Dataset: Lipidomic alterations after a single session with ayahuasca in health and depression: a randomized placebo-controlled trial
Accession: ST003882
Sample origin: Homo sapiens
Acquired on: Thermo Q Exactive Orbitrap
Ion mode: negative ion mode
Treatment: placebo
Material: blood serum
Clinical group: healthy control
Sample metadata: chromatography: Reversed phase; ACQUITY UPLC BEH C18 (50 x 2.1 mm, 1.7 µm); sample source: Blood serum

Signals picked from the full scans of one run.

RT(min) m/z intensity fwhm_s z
1.39 352.8835 8.8e4 14 -
1.39 127.8972 7.8e4 16 -
1.40 330.9015 2.2e5 24 -
1.40 142.9750 1.3e5 15 -
1.40 764.3289 9.9e4 4 -
1.40 434.8864 8.9e4 10 -
1.41 148.9700 3.8e5 266 -
1.41 430.8607 1.5e5 10 -
1.41 125.8999 1.4e5 18 -
1.41 402.9998 1.4e5 17 -
1.41 625.1637 1.0e5 5 -
1.43 238.9939 2.3e5 11 -
1.43 157.9941 2.1e5 17 -
1.43 162.9398 1.5e5 12 -
1.43 141.0629 1.3e5 13 -
1.43 509.2306 8.5e4 4 -
1.44 689.1760 1.5e5 5 -
1.44 468.3074 8.7e4 64 -
1.44 364.9282 8.5e4 41 -
1.44 536.2498 8.2e4 4 -
1.45 408.8790 1.0e5 27 -
1.46 330.9558 1.8e5 27 -
1.48 141.0112 3.4e5 10 -
1.48 231.0873 1.1e5 43 -
1.49 753.1889 1.0e5 5 -
1.50 141.0263 9.0e4 37 -
1.51 817.2006 8.5e4 4 -
1.53 499.1709 1.2e5 4 -
1.53 274.8793 7.8e4 24 -
1.53 111.0200 7.6e4 21 -
1.54 140.9738 1.5e5 10 -
1.54 431.1831 8.9e4 4 -
1.55 469.1396 3.1e5 4 -
1.55 471.1364 1.0e5 4 -
1.56 225.1859 3.9e5 7 -
1.56 654.8078 9.9e4 27 -
1.56 271.1188 7.9e4 66 -
1.57 172.9655 1.1e5 28 -
1.57 235.1001 9.3e4 4 -
1.57 234.1024 8.5e4 3 -
1.57 534.8202 8.5e4 10 -
1.60 336.8936 8.1e4 46 -
1.60 231.9434 8.1e4 41 -
1.61 546.2590 1.8e5 30 -
1.61 396.1461 1.0e5 17 -
1.61 125.9002 1.0e5 18 -
1.61 163.0400 8.9e4 65 -
1.61 470.2795 8.2e4 30 -
1.62 575.2859 9.6e4 4 -
1.64 172.9501 9.6e4 11 -
1.66 452.8726 7.8e4 20 -
1.67 293.9455 1.2e5 12 -
1.67 134.8651 8.0e4 16 -
1.67 345.1553 7.8e4 18 -
1.69 352.9487 1.5e5 56 -
1.69 457.2359 9.4e4 7 -
1.69 444.8633 7.8e4 13 -
1.70 130.9922 1.1e5 23 -
1.70 125.9000 8.7e4 7 -
1.70 203.0231 7.8e4 20 -
1.71 442.8663 1.0e5 30 -
1.72 272.8834 8.4e4 44 -
1.73 270.8984 8.8e4 16 -
1.75 373.8974 1.8e5 27 -
1.75 172.9516 7.6e4 9 -
1.76 365.8884 1.0e5 28 -
1.77 278.0005 3.1e5 64 -
1.77 346.8784 2.8e5 27 -
1.77 433.9549 1.2e5 52 1
1.77 172.9504 1.0e5 19 -
1.78 141.0109 3.8e5 30 -
1.78 385.9703 1.2e5 50 -
1.78 171.0663 7.9e4 28 -
1.78 117.0193 7.7e4 26 -
1.80 512.8382 1.1e5 28 -
1.80 436.8581 8.0e4 23 -
1.81 433.2356 4.0e5 6 1
1.81 366.8858 1.9e5 28 1
1.81 469.8852 1.9e5 27 -
1.81 334.8964 1.8e5 21 -
1.81 572.8049 1.1e5 22 -
1.81 564.2814 8.6e4 5 -
1.82 434.8611 4.0e5 64 -
1.82 251.2016 9.7e4 4 -
1.83 374.9485 8.9e4 14 -
1.86 214.9685 7.6e4 68 -
1.87 881.2133 7.9e4 7 -
1.88 374.9198 8.4e4 10 -
1.90 282.9481 3.0e5 7 -
1.90 194.9397 2.6e5 8 -
1.90 181.0093 2.6e5 7 -
1.90 364.9509 1.2e5 6 -
1.90 415.8867 1.2e5 15 -
1.90 344.9302 1.2e5 5 -
1.90 578.8379 1.2e5 6 -
1.90 578.8925 9.3e4 5 -
1.90 194.9886 8.5e4 8 -
1.90 125.8999 8.3e4 14 -
1.90 582.9727 8.3e4 4 -
1.90 567.0052 8.2e4 3 -
1.91 403.0000 4.4e5 5 -
1.91 345.0153 4.4e5 4 -
1.91 478.9339 4.3e5 7 1
1.91 320.9968 3.9e5 7 -
1.91 127.9965 3.6e5 8 -
1.91 263.0124 3.0e5 5 -
1.91 522.9518 2.8e5 4 -
1.91 455.0137 2.5e5 4 -
1.91 362.9817 2.5e5 4 -
1.91 280.9788 2.3e5 4 -
1.91 545.0148 2.1e5 4 -
1.91 496.8900 1.8e5 9 -
1.91 427.0181 1.8e5 4 -
1.91 633.0349 1.7e5 3 -
1.91 283.0285 1.7e5 10 -
1.91 485.0026 1.7e5 5 -
1.91 582.9190 1.6e5 5 -
1.91 128.0046 1.6e5 6 -
1.91 537.0168 1.5e5 3 -
1.91 301.2171 1.5e5 6 -
1.91 300.0094 1.4e5 7 -
1.91 358.8915 1.1e5 5 -
1.91 129.9759 1.0e5 4 -
1.91 364.9782 9.7e4 4 -
1.91 327.0003 9.5e4 47 -
1.91 434.8862 9.3e4 7 -
1.91 366.9931 8.6e4 10 -
1.91 337.2359 8.6e4 21 -
1.91 415.2334 8.0e4 13 -
1.91 178.9725 7.7e4 4 -
1.91 444.9844 7.6e4 4 -
1.92 336.9096 4.7e5 10 1
1.92 200.9451 3.9e5 8 -
1.92 197.9630 3.7e5 9 -
1.92 500.9158 3.3e5 5 -
1.92 500.9701 2.4e5 4 -
1.92 255.9601 2.3e5 24 -
1.92 556.8566 1.8e5 10 -
1.92 198.9755 9.4e4 7 -
1.92 616.8230 9.2e4 7 -
1.92 404.8967 9.1e4 4 -
1.92 127.0765 8.3e4 12 -
1.92 197.1182 7.6e4 18 -
1.93 414.8868 4.6e5 46 -
1.93 144.0277 3.0e5 12 -
1.93 256.9579 2.1e5 9 -
1.93 174.0018 1.3e5 6 -
1.93 371.1701 7.7e4 50 -
1.95 146.9720 2.0e5 269 -
1.95 230.0280 1.9e5 12 -
1.95 147.0127 8.3e4 39 -
1.96 231.1752 1.1e5 7 -
1.97 146.9602 2.0e5 16 -
1.97 241.1808 1.1e5 6 -
1.97 172.9645 8.7e4 39 -
1.97 474.9080 8.4e4 45 -
1.98 146.9740 9.0e4 50 -
2.01 654.8080 1.1e5 75 -
2.01 146.9183 8.3e4 47 -
2.02 141.0124 2.7e5 7 -
2.04 247.1701 1.3e5 5 -
2.06 194.9058 1.5e5 76 -
2.07 359.2202 9.5e4 5 -
2.09 131.0614 9.2e4 30 -
2.11 218.9633 1.1e5 27 -
2.12 146.9603 1.7e5 17 -
2.13 248.0797 1.1e5 4 -
2.13 172.9500 1.0e5 18 -
2.14 309.2048 1.7e5 6 -
2.14 141.0610 1.6e5 13 -
2.15 323.1892 1.2e5 7 -
2.15 494.8278 1.1e5 81 -
2.15 249.1495 8.7e4 66 -
2.15 329.1604 7.6e4 48 -
2.17 304.9641 1.2e5 117 -
2.18 410.1621 1.0e5 32 -
2.20 171.0662 8.0e4 26 -
2.23 409.2359 1.7e5 8 -
2.23 245.1030 7.8e4 10 -
2.24 272.8833 7.6e4 44 -
2.25 127.0765 8.1e4 13 -
2.27 140.9734 1.3e5 16 -
2.29 330.9016 1.6e5 9 -
2.29 430.8606 9.7e4 16 -
2.30 146.9604 1.7e5 15 -
2.30 171.0199 9.1e4 10 -
2.30 162.9399 8.3e4 14 -
2.31 141.0124 2.0e5 12 -
2.31 270.9350 1.1e5 15 -
2.31 172.9504 9.7e4 14 -
2.31 408.8789 8.2e4 20 -
2.31 299.1497 7.9e4 83 -
2.33 589.3380 9.2e4 8 -
2.34 144.0278 1.5e5 30 -
2.34 334.9927 1.0e5 51 -
2.40 307.1222 1.5e5 5 -
2.40 172.9655 1.1e5 38 -
2.40 132.9234 8.0e4 40 -
2.41 335.2202 2.9e5 6 1
2.41 349.2051 2.3e5 6 -
